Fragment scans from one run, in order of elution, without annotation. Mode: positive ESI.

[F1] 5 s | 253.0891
WEAK [below 4%]: 92.021. MEDIUM [4-15%]: 126.937 132.963 168.984. STRONG [15-50%]: 108.927 116.968 195.036. VERY STRONG [above 50% of base peak]: 59.061.

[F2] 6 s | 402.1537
WEAK [below 4%]: 84.069 89.060 92.021 108.081 159.042 200.069 349.192 374.194. MEDIUM [4-15%]: 105.070 173.021 212.068 216.063 229.094 257.089 267.073 331.131 375.149 402.153. STRONG [15-50%]: 70.053 83.061 241.095. VERY STRONG [above 50% of base peak]: 374.147.

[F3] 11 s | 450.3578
MEDIUM [4-15%]: 92.020 93.949 126.944 253.035. STRONG [15-50%]: 149.024. VERY STRONG [above 50% of base peak]: 59.061 60.082.

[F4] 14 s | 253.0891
MEDIUM [4-15%]: 126.937 132.963. STRONG [15-50%]: 108.927 116.968 168.984 195.036. VERY STRONG [above 50% of base peak]: 59.061.

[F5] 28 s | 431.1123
MEDIUM [4-15%]: 53.944 85.065 90.978 134.979 190.092 376.298. VERY STRONG [above 50% of base peak]: 116.968 195.036 237.083.

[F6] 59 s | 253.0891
MEDIUM [4-15%]: 126.937 132.963. STRONG [15-50%]: 108.927 116.968 168.984 195.036. VERY STRONG [above 50% of base peak]: 59.061.

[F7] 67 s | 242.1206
WEAK [below 4%]: 66.951 116.986 187.864 200.027 214.089. MEDIUM [4-15%]: 92.019 98.976. STRONG [15-50%]: 106.065. VERY STRONG [above 50% of base peak]: 242.120.

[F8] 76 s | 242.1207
WEAK [below 4%]: 169.831. MEDIUM [4-15%]: 98.976 116.986. STRONG [15-50%]: 106.065. VERY STRONG [above 50% of base peak]: 242.120.

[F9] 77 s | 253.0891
MEDIUM [4-15%]: 126.937 132.963. STRONG [15-50%]: 108.927 116.968 168.984 195.036. VERY STRONG [above 50% of base peak]: 59.061.

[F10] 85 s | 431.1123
WEAK [below 4%]: 292.340. MEDIUM [4-15%]: 75.073 90.977 134.978 344.964. VERY STRONG [above 50% of base peak]: 116.968 195.036 237.083.

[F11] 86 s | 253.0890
MEDIUM [4-15%]: 126.937 132.963. STRONG [15-50%]: 108.927 116.968 168.984 195.036. VERY STRONG [above 50% of base peak]: 59.061.

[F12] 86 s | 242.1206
WEAK [below 4%]: 90.977 117.022 134.997 138.013 166.965 188.020 204.016. MEDIUM [4-15%]: 116.986. STRONG [15-50%]: 98.976 106.065. VERY STRONG [above 50% of base peak]: 242.120.

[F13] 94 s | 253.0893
WEAK [below 4%]: 132.963. MEDIUM [4-15%]: 104.107 108.927 168.984. STRONG [15-50%]: 116.968 195.036. VERY STRONG [above 50% of base peak]: 59.061.

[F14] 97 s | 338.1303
WEAK [below 4%]: 58.066 71.050 101.060 243.018. MEDIUM [4-15%]: 83.050 119.070 197.057 293.055. STRONG [15-50%]: 97.005 215.068. VERY STRONG [above 50% of base peak]: 144.102.

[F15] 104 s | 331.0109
WEAK [below 4%]: 85.029 123.117 137.052 140.068 256.131. MEDIUM [4-15%]: 58.066 92.020 140.143 218.040. STRONG [15-50%]: 217.018. VERY STRONG [above 50% of base peak]: 136.048 331.011.

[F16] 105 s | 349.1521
WEAK [below 4%]: 57.071 60.057 92.021 94.050 183.042 247.014 300.277 318.184. MEDIUM [4-15%]: 58.066 136.049 140.143 237.050. VERY STRONG [above 50% of base peak]: 349.151.

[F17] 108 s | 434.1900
WEAK [below 4%]: 133.086. MEDIUM [4-15%]: 58.066 59.050 89.060 140.143 300.278 300.779 322.134 374.244. STRONG [15-50%]: 136.048. VERY STRONG [above 50% of base peak]: 321.131.

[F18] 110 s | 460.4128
WEAK [below 4%]: 59.050 87.045 103.076 133.086 147.101 300.278 300.780 442.310. MEDIUM [4-15%]: 89.060 209.151 235.166 321.276 347.291. STRONG [15-50%]: 58.066 140.143 348.287. VERY STRONG [above 50% of base peak]: 460.412.

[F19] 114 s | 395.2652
WEAK [below 4%]: 58.065. MEDIUM [4-15%]: 57.069 234.124 319.185 351.211 395.266. VERY STRONG [above 50% of base peak]: 318.181 350.207.

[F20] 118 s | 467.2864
WEAK [below 4%]: 50.029 59.050 195.036 264.133 292.202 348.192. MEDIUM [4-15%]: 89.060 181.061 250.119 283.148 367.205 374.243 451.263. STRONG [15-50%]: 57.071. VERY STRONG [above 50% of base peak]: 282.145 366.202 450.260.

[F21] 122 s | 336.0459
WEAK [below 4%]: 183.021. MEDIUM [4-15%]: 92.019 125.015 136.022 137.005 155.026 277.027 336.047. STRONG [15-50%]: 240.047 304.019. VERY STRONG [above 50% of base peak]: 276.024.

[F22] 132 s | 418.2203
WEAK [below 4%]: 91.055 135.080. STRONG [15-50%]: 121.092. VERY STRONG [above 50% of base peak]: 119.086 120.089.

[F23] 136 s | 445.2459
WEAK [below 4%]: 90.055. MEDIUM [4-15%]: 60.082 119.086 149.096 175.015 331.130 387.193 428.317. VERY STRONG [above 50% of base peak]: 59.061.

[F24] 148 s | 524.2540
WEAK [below 4%]: 135.020 147.020 231.078 321.027 339.039. MEDIUM [4-15%]: 83.050 117.010 165.031 175.015 275.067 377.091 433.154 452.167. STRONG [15-50%]: 331.130 387.193 395.102. VERY STRONG [above 50% of base peak]: 451.164.

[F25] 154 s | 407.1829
WEAK [below 4%]: 55.055 57.071 71.050 73.029 83.050 99.045 121.023 215.069 229.275 231.081 249.113 293.033 294.037 347.145 350.101 352.099 360.894. MEDIUM [4-15%]: 119.049 175.015 295.032 351.094. VERY STRONG [above 50% of base peak]: 407.184.

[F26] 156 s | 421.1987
WEAK [below 4%]: 57.071 59.061 60.082 85.029 92.022 292.201 293.188 349.097 376.305 377.261. MEDIUM [4-15%]: 140.026 302.187. STRONG [15-50%]: 376.259. VERY STRONG [above 50% of base peak]: 421.199.

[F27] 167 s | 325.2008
WEAK [below 4%]: 224.136. MEDIUM [4-15%]: 127.012 152.026 155.026 158.026 183.021 184.052 185.055 186.021 212.047 213.051 265.144 283.153. STRONG [15-50%]: 154.023 157.023 185.018 187.053 215.047. VERY STRONG [above 50% of base peak]: 186.049 214.044 223.133.

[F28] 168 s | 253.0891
MEDIUM [4-15%]: 92.020 95.086 132.963 168.984. STRONG [15-50%]: 108.927 116.968 195.036. VERY STRONG [above 50% of base peak]: 59.061.

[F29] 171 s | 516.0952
WEAK [below 4%]: 92.022 125.015 185.056 213.050. MEDIUM [4-15%]: 116.968 146.982 155.025 195.036 323.069. STRONG [15-50%]: 152.026 183.021. VERY STRONG [above 50% of base peak]: 184.052 212.047 322.066.

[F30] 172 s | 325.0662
WEAK [below 4%]: 183.021 185.055 223.133. MEDIUM [4-15%]: 127.012 152.026 155.026 158.026 184.052 186.021 212.047 213.051. STRONG [15-50%]: 154.023 157.023 185.018 187.053 215.047 325.066. VERY STRONG [above 50% of base peak]: 186.049 214.044.

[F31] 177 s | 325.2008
WEAK [below 4%]: 57.071 285.161. MEDIUM [4-15%]: 149.023 154.023 157.023 167.070 173.036 185.018 187.053 215.048 224.136 229.099 283.154. STRONG [15-50%]: 186.049 214.044 265.143. VERY STRONG [above 50% of base peak]: 223.133.

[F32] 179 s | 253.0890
WEAK [below 4%]: 150.955. MEDIUM [4-15%]: 95.086 132.963 168.984. STRONG [15-50%]: 108.927 116.968 195.036. VERY STRONG [above 50% of base peak]: 59.061.

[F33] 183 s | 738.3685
WEAK [below 4%]: 104.107. MEDIUM [4-15%]: 86.097 125.000. STRONG [15-50%]: 544.340. VERY STRONG [above 50% of base peak]: 184.073.

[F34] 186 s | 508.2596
WEAK [below 4%]: 60.064 149.037 213.007 417.159. MEDIUM [4-15%]: 60.082 92.023 97.005 147.021 165.031. STRONG [15-50%]: 83.050 117.010 243.018 449.185. VERY STRONG [above 50% of base peak]: 59.061.

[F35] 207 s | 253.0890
MEDIUM [4-15%]: 126.937 132.963. STRONG [15-50%]: 108.927 116.968 168.984 195.036. VERY STRONG [above 50% of base peak]: 59.061.

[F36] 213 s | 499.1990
WEAK [below 4%]: 57.071 104.107. MEDIUM [4-15%]: 60.082 87.100 125.000 187.014. STRONG [15-50%]: 59.061 86.097 185.077 186.078 250.984 457.152. VERY STRONG [above 50% of base peak]: 184.073 499.198.

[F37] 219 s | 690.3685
MEDIUM [4-15%]: 86.097 125.000. STRONG [15-50%]: 496.340. VERY STRONG [above 50% of base peak]: 184.073.

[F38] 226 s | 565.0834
WEAK [below 4%]: 118.984 159.015 196.039 372.057. MEDIUM [4-15%]: 89.060 133.086 184.856 268.950 310.997 329.006. VERY STRONG [above 50% of base peak]: 116.968 195.036 371.054.

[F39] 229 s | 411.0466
WEAK [below 4%]: 59.061. MEDIUM [4-15%]: 92.023 133.065 155.010. VERY STRONG [above 50% of base peak]: 217.018.

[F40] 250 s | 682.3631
WEAK [below 4%]: 469.122 526.184. MEDIUM [4-15%]: 57.071 83.050 92.022 239.047 582.243 638.313. STRONG [15-50%]: 147.117 337.023 393.085 525.179. VERY STRONG [above 50% of base peak]: 581.242 637.305 682.362.

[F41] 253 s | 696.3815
WEAK [below 4%]: 57.071. MEDIUM [4-15%]: 83.050 147.117 337.023 393.076 525.163. STRONG [15-50%]: 581.222 637.280. VERY STRONG [above 50% of base peak]: 59.061 60.082.

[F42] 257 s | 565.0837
WEAK [below 4%]: 118.984 159.015 184.856 196.040 353.045 372.057 547.330. MEDIUM [4-15%]: 89.060 133.086 268.949 310.997 329.007. VERY STRONG [above 50% of base peak]: 116.968 195.036 371.054.

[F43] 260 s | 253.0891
WEAK [below 4%]: 95.086 150.956 193.003. MEDIUM [4-15%]: 132.963. STRONG [15-50%]: 108.927 116.968 168.984 195.036. VERY STRONG [above 50% of base peak]: 59.061.

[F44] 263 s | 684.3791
MEDIUM [4-15%]: 57.071 71.037 92.021 147.020 165.031 195.035 227.046 231.077 275.068 313.121 321.028 332.135 434.157 489.355 490.360 583.259 640.325. STRONG [15-50%]: 83.050 117.010 175.015 181.026 369.182 377.091 387.193. VERY STRONG [above 50% of base peak]: 331.130 433.154 639.321 684.379.

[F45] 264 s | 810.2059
MEDIUM [4-15%]: 498.150 558.163 617.179 810.205. STRONG [15-50%]: 557.163. VERY STRONG [above 50% of base peak]: 616.177.

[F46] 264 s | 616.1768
WEAK [below 4%]: 74.072 92.020 104.107 139.937 243.740 295.693 345.043 499.151 558.166. MEDIUM [4-15%]: 116.968 195.037. STRONG [15-50%]: 498.149 557.164. VERY STRONG [above 50% of base peak]: 616.176.

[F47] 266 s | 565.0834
WEAK [below 4%]: 184.856. MEDIUM [4-15%]: 89.060 118.984 133.086 268.950 310.997 329.007 353.043 372.056. VERY STRONG [above 50% of base peak]: 116.968 195.036 371.054.

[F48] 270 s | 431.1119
WEAK [below 4%]: 67.055 81.071 92.022 95.086 107.085 237.107 371.258. MEDIUM [4-15%]: 60.081 134.979 394.291 413.344. VERY STRONG [above 50% of base peak]: 116.968 195.036 237.083.

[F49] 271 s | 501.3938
MEDIUM [4-15%]: 55.055 57.071 69.071 71.086 79.055 83.086 85.102 93.070 97.102 105.070 119.086 123.117 131.086 133.102 135.117 147.116 149.132 159.117 161.133 483.381. STRONG [15-50%]: 67.055 81.070 107.086 109.101 121.101 465.371. VERY STRONG [above 50% of base peak]: 95.086 501.392.

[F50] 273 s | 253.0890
WEAK [below 4%]: 95.086 109.101 150.956. MEDIUM [4-15%]: 81.070 92.020 126.937 132.963 193.003. STRONG [15-50%]: 108.927 116.968 168.984 195.036. VERY STRONG [above 50% of base peak]: 59.061.

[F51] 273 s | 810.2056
WEAK [below 4%]: 92.022 810.205. MEDIUM [4-15%]: 184.073 498.152 558.164 617.180. STRONG [15-50%]: 557.163. VERY STRONG [above 50% of base peak]: 616.177.

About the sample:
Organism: Homo sapiens
Mass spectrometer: Q-Exactive MS
Study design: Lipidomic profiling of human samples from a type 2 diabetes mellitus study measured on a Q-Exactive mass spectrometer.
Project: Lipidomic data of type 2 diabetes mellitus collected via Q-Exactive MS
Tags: metabolomics
MassIVE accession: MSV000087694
